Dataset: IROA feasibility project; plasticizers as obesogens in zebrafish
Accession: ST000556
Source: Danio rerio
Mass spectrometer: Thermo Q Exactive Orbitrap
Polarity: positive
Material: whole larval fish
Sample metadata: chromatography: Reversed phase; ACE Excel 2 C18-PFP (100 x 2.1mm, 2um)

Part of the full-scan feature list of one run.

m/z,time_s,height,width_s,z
211.002,35,2.0e5,3,-
88.953,35,1.8e5,2,-
94.521,35,1.8e5,2,-
99.055,35,1.7e5,34,-
80.016,35,1.7e5,2,-
139.527,35,1.7e5,2,-
123.483,35,1.7e5,2,-
140.002,35,1.6e5,2,-
131.481,35,1.6e5,2,-
155.030,35,1.5e5,2,-
137.007,35,1.5e5,1,-
199.927,35,1.5e5,2,-
126.983,35,1.4e5,2,-
219.984,35,1.4e5,2,-
210.950,35,1.4e5,2,-
190.002,35,1.4e5,2,-
173.030,35,1.4e5,2,-
250.938,35,1.3e5,1,-
100.529,35,1.3e5,2,-
104.030,35,1.2e5,2,-
132.489,35,1.1e5,2,-
197.926,35,1.1e5,2,-
263.933,35,1.1e5,2,-
271.916,35,1.0e5,2,-
265.014,35,1.0e5,1,-
281.907,35,9.1e4,1,-
113.470,35,8.7e4,1,-
102.518,35,8.7e4,4,-
124.978,35,8.1e4,1,-
265.929,35,7.6e4,1,-
138.511,35,7.3e4,1,-
170.961,35,7.2e4,1,-
139.018,35,7.1e4,1,-
225.986,35,7.0e4,1,-
80.034,35,6.9e4,3,-
70.511,35,6.8e4,2,-
92.040,35,6.8e4,2,-
280.992,35,6.7e4,2,-
123.008,35,6.6e4,2,-
98.471,35,6.5e4,3,-
